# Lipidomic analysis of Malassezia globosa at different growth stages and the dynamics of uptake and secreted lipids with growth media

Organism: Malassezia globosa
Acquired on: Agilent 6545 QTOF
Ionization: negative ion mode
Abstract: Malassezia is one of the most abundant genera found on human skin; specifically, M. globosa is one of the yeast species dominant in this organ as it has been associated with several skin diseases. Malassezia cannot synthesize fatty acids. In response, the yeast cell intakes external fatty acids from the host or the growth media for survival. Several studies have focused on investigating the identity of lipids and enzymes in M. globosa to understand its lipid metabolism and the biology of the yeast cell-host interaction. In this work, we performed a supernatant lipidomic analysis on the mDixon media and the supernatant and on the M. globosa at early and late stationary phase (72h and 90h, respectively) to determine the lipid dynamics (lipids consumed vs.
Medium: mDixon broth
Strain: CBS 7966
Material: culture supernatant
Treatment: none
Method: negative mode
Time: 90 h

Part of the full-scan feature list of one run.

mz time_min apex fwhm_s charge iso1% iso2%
105.017 0.18 1.0e3 3 - - -
138.860 0.19 1.2e3 2 - - -
109.041 0.26 1.5e3 4 - - -
202.019 0.29 1.2e3 20 - - -
134.009 0.33 1.1e3 5 - - -
204.017 0.38 1.5e3 8 - - -
119.026 0.38 1.1e3 3 - - -
109.041 0.39 1.3e3 7 - - -
179.014 0.40 1.1e3 5 - - -
146.965 0.47 1.5e3 6 - - -
219.029 0.49 1.1e3 3 - - -
174.828 0.51 1.6e3 2 - - -
178.016 0.53 1.1e3 4 - - -
203.016 0.55 1.2e3 3 - - -
176.020 0.58 1.1e3 6 - - -
105.017 0.58 1.0e3 4 - - -
983.992 0.59 1.1e3 2 - - -
119.025 0.61 1.2e3 2 - - -
129.976 0.65 3.0e3 2 - - -
109.041 0.66 1.6e3 7 - - -
157.872 0.66 1.3e3 2 - - -
161.046 0.67 2.5e3 4 - - -
116.026 0.67 1.5e3 6 - - -
170.997 0.67 1.4e3 3 - - -
180.973 0.67 1.2e3 4 - - -
1573.880 0.68 1.6e3 3 1 82 47
1255.668 0.68 1.2e3 2 - - -
740.846 0.68 1.2e3 4 - - -
102.957 0.68 1.1e3 2 - - -
1001.541 0.68 3.2e3 3 1 56 -
1485.829 0.68 2.9e3 3 1 86 44
728.864 0.68 2.6e3 3 1 43 -
851.452 0.68 2.5e3 4 1 47 -
1529.855 0.68 2.1e3 3 1 76 49
682.912 0.68 2.1e3 3 - - -
708.912 0.68 2.0e3 3 1 39 41
648.855 0.68 1.9e3 3 - - -
155.874 0.68 1.8e3 5 - - -
680.882 0.68 1.5e3 4 1 41 -
1293.692 0.68 1.5e3 3 1 95 39
662.872 0.68 1.4e3 3 - - -
913.487 0.68 1.3e3 4 1 43 -
1117.589 0.68 1.2e3 4 - - -
622.857 0.68 1.2e3 4 - - -
387.113 0.68 1.2e3 4 - - -
1381.745 0.68 1.2e3 4 1 75 -
1030.877 0.68 1.2e3 3 1 63 51
1205.641 0.68 1.2e3 5 1 86 -
924.869 0.68 1.1e3 3 1 60 86
408.921 0.69 2.4e3 3 - - -
634.929 0.69 2.4e3 3 1 42 37
742.879 0.69 1.9e3 3 1 35 49
654.882 0.69 1.7e3 4 1 62 41
218.932 0.69 1.7e3 4 - - -
636.871 0.69 1.5e3 3 1 38 -
287.056 0.69 1.5e3 5 - - -
676.350 0.69 1.1e3 4 - - -
421.228 0.69 1.1e3 4 - - -
594.916 0.69 1.1e3 4 - - -
774.907 0.69 1.0e3 4 1 52 -
938.884 0.69 1.0e3 4 1 65 80
608.931 0.69 2.3e3 4 1 41 37
895.476 0.69 1.9e3 4 - - -
631.320 0.69 1.8e3 4 - - -
754.863 0.69 1.7e3 4 1 72 67
1249.666 0.69 1.6e3 3 1 73 -
695.897 0.69 1.6e3 3 - - -
200.990 0.69 1.6e3 4 - - -
341.110 0.69 1.5e3 3 - - -
834.873 0.69 1.4e3 3 1 64 -
1337.719 0.69 1.4e3 3 1 68 43
939.504 0.69 1.2e3 4 1 42 -
140.025 0.69 1.0e3 4 - - -
587.293 0.69 9.9e2 3 - - -
327.049 0.70 2.7e3 5 - - -
113.024 0.70 2.6e3 4 - - -
394.906 0.70 1.7e3 3 - - -
622.947 0.70 1.7e3 4 - - -
768.880 0.70 1.4e3 3 1 65 -
199.023 0.70 1.3e3 4 - - -
117.047 0.70 1.3e3 2 - - -
620.915 0.70 1.2e3 4 - - -
366.965 0.70 1.2e3 4 - - -
157.012 0.70 1.1e3 4 - - -
183.979 0.70 1.0e3 3 - - -
320.923 0.70 1.0e3 4 - - -
956.974 0.70 1.0e3 8 - - -
101.025 0.70 1.0e3 4 - - -
957.515 0.70 1.7e3 5 1 51 -
158.975 0.70 1.4e3 4 - - -
122.025 0.70 1.3e3 4 - - -
648.946 0.70 1.3e3 4 1 66 -
260.065 0.70 1.0e3 5 - - -
675.346 0.71 3.0e3 4 - - -
260.956 0.71 1.7e3 3 - - -
203.093 0.71 1.6e3 4 - - -
683.912 0.71 1.3e3 3 - - -
548.965 0.71 1.0e3 4 - - -
168.963 0.71 2.3e3 3 - - -
152.035 0.71 1.4e3 3 - - -
336.935 0.71 1.3e3 3 - - -
166.015 0.71 1.2e3 9 - - -
293.178 0.72 2.9e3 4 1 22 -
131.035 0.72 2.0e3 3 - - -
216.935 0.72 1.9e3 4 - - -
957.969 0.72 1.7e3 6 - - -
107.025 0.72 1.7e3 7 - - -
200.093 0.72 1.2e3 4 - - -
121.041 0.72 1.2e3 5 - - -
110.976 0.72 1.1e3 3 - - -
212.058 0.72 1.0e3 3 - - -
344.101 0.72 1.0e3 2 - - -
303.088 0.73 3.0e3 3 - - -
258.065 0.73 2.8e3 5 - - -
265.149 0.73 2.6e3 3 - - -
163.034 0.73 1.8e3 4 - - -
249.032 0.73 1.2e3 3 - - -
129.056 0.73 1.2e3 4 - - -
156.103 0.73 1.2e3 3 - - -
147.045 0.73 1.1e3 4 - - -
331.083 0.73 1.0e3 4 - - -
184.043 0.73 1.0e3 4 - - -
314.043 0.73 3.1e3 2 - - -
301.023 0.73 3.0e3 2 - - -
461.127 0.73 2.9e3 2 - - -
313.089 0.73 2.8e3 2 - - -
982.990 0.73 2.6e3 7 1 28 -
403.144 0.73 2.4e3 1 - - -
283.013 0.73 2.4e3 2 - - -
375.006 0.73 2.3e3 4 - - -
312.092 0.73 2.2e3 2 - - -
132.996 0.73 1.8e3 2 - - -
211.054 0.73 1.5e3 3 - - -
297.154 0.73 1.2e3 3 - - -
192.103 0.73 1.2e3 1 - - -
337.206 0.73 1.1e3 2 - - -
460.130 0.73 1.1e3 2 - - -
175.042 0.74 3.1e3 2 - - -
466.999 0.74 3.0e3 5 1 33 29
230.108 0.74 2.8e3 2 - - -
230.072 0.74 2.8e3 2 - - -
115.021 0.74 2.6e3 2 - - -
119.050 0.74 2.2e3 3 - - -
213.055 0.74 2.1e3 2 - - -
259.100 0.74 2.0e3 3 - - -
389.021 0.74 1.9e3 5 1 31 -
186.081 0.74 1.8e3 2 - - -
173.082 0.74 1.7e3 2 - - -
239.005 0.74 1.7e3 3 - - -
239.073 0.74 1.6e3 2 - - -
263.095 0.74 1.6e3 2 - - -
113.041 0.74 1.5e3 2 - - -
275.055 0.74 1.5e3 3 - - -
407.032 0.74 1.5e3 2 - - -
193.051 0.74 1.5e3 3 - - -
289.091 0.74 1.4e3 2 - - -
243.124 0.74 1.3e3 6 - - -
311.107 0.74 1.3e3 5 - - -
233.084 0.74 1.2e3 2 - - -
431.139 0.74 1.2e3 1 - - -
292.086 0.74 1.1e3 5 - - -
293.084 0.74 2.8e3 3 - - -
481.014 0.74 2.6e3 5 - - -
304.046 0.74 2.1e3 2 - - -
144.035 0.74 2.1e3 3 - - -
415.073 0.74 1.7e3 3 - - -
319.103 0.74 1.5e3 2 - - -
343.033 0.74 1.4e3 3 - - -
216.057 0.74 1.4e3 2 - - -
466.003 0.74 1.3e3 4 - - -
211.024 0.74 1.2e3 2 - - -
165.035 0.75 2.5e3 2 - - -
164.039 0.75 1.5e3 1 - - -
217.069 0.75 1.4e3 3 - - -
221.800 0.75 1.4e3 6 - - -
357.049 0.75 1.1e3 3 - - -
223.798 0.76 2.1e3 5 - - -
401.037 0.76 1.7e3 3 - - -
329.054 0.76 2.4e3 3 - - -
225.795 0.76 1.5e3 5 - - -
127.897 0.76 1.3e3 7 - - -
720.376 0.76 1.3e3 3 - - -
487.307 0.77 2.9e3 3 1 45 47
763.399 0.77 2.6e3 4 - - -
514.326 0.77 2.2e3 3 - - -
248.972 0.78 3.0e3 14 - - -
807.425 0.78 2.6e3 4 - - -
675.347 0.78 2.3e3 4 - - -
1441.803 0.78 2.1e3 4 1 77 40
460.272 0.78 1.9e3 10 - - -
1485.828 0.78 1.7e3 5 1 78 38
350.041 0.78 1.7e3 2 - - -
708.912 0.78 1.6e3 4 1 54 49
1529.854 0.78 1.3e3 4 1 77 -
648.945 0.78 1.3e3 4 - - -
1293.693 0.78 1.1e3 4 1 72 -
851.451 0.79 2.3e3 4 1 39 -
291.082 0.79 2.2e3 4 - - -
682.913 0.79 1.8e3 3 1 55 45
289.042 0.79 1.8e3 4 - - -
1249.667 0.79 1.2e3 3 1 73 -
694.896 0.79 1.2e3 3 1 48 -
1397.777 0.79 2.8e3 4 1 71 35
1089.593 0.79 2.5e3 5 - - -
764.402 0.79 1.2e3 4 - - -
622.947 0.79 1.1e3 4 - - -
341.037 0.79 1.1e3 2 - - -
939.503 0.79 1.0e3 4 - - -
1001.541 0.80 1.4e3 4 - - -
768.879 0.80 1.3e3 3 1 64 43
197.807 0.80 1.1e3 3 - - -
1310.728 0.80 2.4e3 5 - - -
712.978 0.80 1.3e3 4 - - -
205.035 0.80 1.2e3 7 - - -
119.026 0.80 1.0e3 7 - - -
443.263 0.81 2.4e3 2 - - -
158.975 0.81 1.8e3 5 - - -
199.098 0.81 1.4e3 2 - - -
195.811 0.81 1.2e3 3 - - -
461.071 0.81 1.1e3 3 - - -
277.908 0.81 1.1e3 3 - - -
169.087 0.81 1.0e3 3 - - -
495.056 0.81 1.0e3 4 - - -
385.005 0.82 3.0e3 4 - - -
378.992 0.82 2.6e3 4 1 27 -
438.996 0.82 2.4e3 2 - - -
561.017 0.82 2.3e3 3 1 46 -
560.022 0.82 2.1e3 3 - - -
448.037 0.82 1.6e3 3 - - -
536.324 0.82 1.4e3 6 - - -
387.002 0.82 1.4e3 6 - - -
710.978 0.82 1.2e3 3 - - -
425.034 0.82 1.0e3 5 - - -
420.043 0.82 2.6e3 3 - - -
445.870 0.82 1.4e3 2 - - -
269.140 0.82 1.3e3 5 - - -
122.035 0.82 1.3e3 7 - - -
669.025 0.82 1.1e3 2 - - -
263.049 0.82 1.0e3 3 - - -
671.011 0.83 2.8e3 3 1 43 -
122.025 0.83 2.0e3 3 - - -
148.041 0.83 1.6e3 3 - - -
408.006 0.83 1.4e3 3 - - -
591.153 0.83 1.4e3 3 - - -
490.283 0.83 1.4e3 2 - - -
221.054 0.83 1.2e3 3 - - -
406.021 0.83 1.0e3 7 - - -
593.150 0.83 1.0e3 3 - - -
419.246 0.83 1.0e3 7 - - -
393.006 0.84 2.9e3 4 1 23 -
322.044 0.84 2.1e3 2 - - -
530.112 0.84 2.1e3 2 1 46 82
346.005 0.84 2.0e3 4 - - -
927.596 0.84 1.6e3 2 1 59 -
388.997 0.84 1.6e3 3 - - -
139.113 0.84 1.4e3 3 - - -
461.020 0.84 1.4e3 4 - - -
421.002 0.84 1.3e3 4 - - -
324.040 0.84 1.3e3 3 - - -
722.928 0.84 1.2e3 3 - - -
307.073 0.84 1.0e3 3 - - -
439.006 0.84 2.8e3 5 - - -
219.041 0.84 2.4e3 3 - - -
407.004 0.84 2.3e3 3 - - -
419.024 0.84 2.2e3 4 1 41 -
153.016 0.84 2.1e3 2 - - -
434.020 0.84 1.9e3 4 - - -
208.098 0.84 1.9e3 2 - - -
488.106 0.84 1.9e3 2 - - -
392.010 0.84 1.8e3 4 - - -
131.062 0.84 1.7e3 3 - - -
532.290 0.84 1.7e3 2 - - -
409.002 0.84 1.6e3 3 - - -
633.182 0.84 1.6e3 3 - - -
179.046 0.84 1.5e3 3 - - -
106.030 0.84 1.2e3 3 - - -
406.007 0.84 1.1e3 3 - - -
768.306 0.85 3.1e3 6 1 57 -
481.117 0.85 3.0e3 2 1 26 68
438.013 0.85 2.9e3 4 - - -
107.025 0.85 2.2e3 5 - - -
488.108 0.85 2.2e3 3 - - -
183.103 0.85 2.1e3 4 - - -
493.098 0.85 1.7e3 2 - - -
387.997 0.85 1.7e3 6 - - -
647.197 0.85 1.6e3 3 1 55 -
390.013 0.85 1.5e3 4 - - -
463.015 0.85 1.4e3 5 - - -
696.929 0.85 1.1e3 4 - - -
1416.900 0.85 1.1e3 2 1 87 -
508.310 0.85 2.6e3 3 1 38 -
113.097 0.85 2.5e3 2 - - -
527.323 0.85 1.7e3 2 - - -
169.124 0.85 1.7e3 2 - - -
937.600 0.85 1.7e3 2 1 58 -
527.300 0.85 1.2e3 3 - - -
562.271 0.85 1.1e3 1 - - -
165.030 0.85 1.0e3 3 - - -
144.046 0.85 1.0e3 3 - - -
776.478 0.85 9.9e2 3 - - -
185.100 0.86 1.3e3 3 - - -
724.997 0.86 1.2e3 3 1 71 109
1432.870 0.86 1.1e3 2 - - -
661.216 0.86 1.1e3 4 - - -
1438.882 0.86 1.0e3 2 - - -
352.993 0.86 1.6e3 5 - - -
273.172 0.87 2.2e3 3 - - -
511.303 0.87 1.9e3 3 - - -
262.145 0.87 1.4e3 2 - - -
285.171 0.87 1.3e3 6 - - -
492.314 0.87 1.2e3 3 - - -
935.598 0.87 1.1e3 2 1 80 -
778.300 0.87 1.0e3 5 1 64 72
897.619 0.87 2.4e3 3 1 72 -
290.995 0.87 1.8e3 3 - - -
464.990 0.87 1.6e3 2 - - -
384.978 0.87 1.2e3 3 - - -
462.995 0.88 1.9e3 2 - - -
197.119 0.89 1.5e3 3 - - -
933.582 0.89 1.2e3 2 1 55 -
422.938 0.89 1.2e3 5 - - -
776.292 0.89 1.1e3 5 1 69 -
520.329 0.89 2.6e3 4 1 44 -
209.039 0.89 1.8e3 2 - - -
411.997 0.89 1.2e3 4 - - -
221.082 0.89 1.2e3 3 - - -
533.311 0.89 1.2e3 2 - - -
967.628 0.89 1.2e3 2 - - -
917.587 0.89 1.1e3 2 - - -
292.992 0.89 1.0e3 2 - - -
560.285 0.90 2.7e3 2 - - -
915.574 0.90 2.1e3 3 1 52 -
925.618 0.90 1.9e3 2 1 63 -
301.202 0.90 1.6e3 3 - - -
271.192 0.90 1.6e3 2 - - -
242.140 0.90 1.4e3 3 - - -
482.270 0.90 1.2e3 2 - - -
544.193 0.90 1.2e3 2 - - -
772.483 0.90 1.2e3 2 - - -
242.176 0.90 2.8e3 2 - - -
868.558 0.90 2.2e3 2 1 57 -
327.219 0.90 2.1e3 10 - - -
343.213 0.90 2.0e3 4 - - -
898.587 0.90 1.8e3 2 1 61 -
183.140 0.90 1.7e3 3 - - -
287.187 0.90 1.6e3 2 - - -
353.201 0.90 1.5e3 3 - - -
880.576 0.90 1.5e3 2 - - -
567.282 0.90 1.4e3 2 - - -
729.293 0.90 1.4e3 2 1 52 -
369.229 0.90 1.2e3 7 - - -
162.026 0.91 2.9e3 3 - - -
813.553 0.91 2.8e3 2 1 45 -
876.561 0.91 2.5e3 2 1 62 40
133.010 0.91 2.4e3 4 - - -
475.268 0.91 1.9e3 2 1 31 -
481.282 0.91 1.9e3 3 - - -
495.298 0.91 1.9e3 3 - - -
209.118 0.91 1.8e3 2 - - -
514.283 0.91 1.7e3 5 - - -
595.292 0.91 1.6e3 2 - - -
421.229 0.91 1.6e3 5 1 41 -
435.275 0.91 1.5e3 3 - - -
228.160 0.91 1.4e3 2 - - -
566.288 0.91 1.3e3 2 - - -
316.959 0.91 1.2e3 2 - - -
324.183 0.91 1.1e3 2 - - -
928.617 0.91 1.1e3 2 - - -
138.860 0.91 1.0e3 5 - - -
1261.804 0.91 1.0e3 2 - - -
217.145 0.91 1.0e3 3 - - -
719.458 0.91 2.9e3 2 1 45 -
747.489 0.91 2.6e3 2 1 47 -
497.295 0.91 2.3e3 3 - - -
297.154 0.91 2.1e3 3 - - -
840.568 0.91 1.9e3 2 - - -
884.590 0.91 1.7e3 3 1 80 -
914.601 0.91 1.7e3 2 1 83 -
373.268 0.91 1.7e3 2 - - -
496.299 0.91 1.7e3 2 - - -
445.280 0.91 1.6e3 4 - - -
872.591 0.91 1.5e3 2 1 79 -
325.202 0.91 1.5e3 4 - - -
371.244 0.91 1.5e3 5 - - -
397.228 0.91 1.2e3 3 - - -
522.289 0.91 1.2e3 2 - - -
239.129 0.91 1.1e3 4 - - -
523.286 0.91 1.1e3 2 - - -
520.296 0.91 1.0e3 2 - - -
309.174 0.92 1.8e3 3 - - -
337.206 0.92 1.7e3 3 - - -
852.563 0.92 1.7e3 2 1 50 -
462.321 0.92 1.6e3 2 - - -
593.407 0.92 1.4e3 2 - - -
853.525 0.92 1.2e3 2 - - -
939.597 0.92 1.2e3 3 - - -
870.574 0.92 1.1e3 4 1 84 -
367.214 0.92 1.1e3 7 - - -
150.001 0.92 1.0e3 2 - - -
139.007 0.92 3.2e3 8 - - -
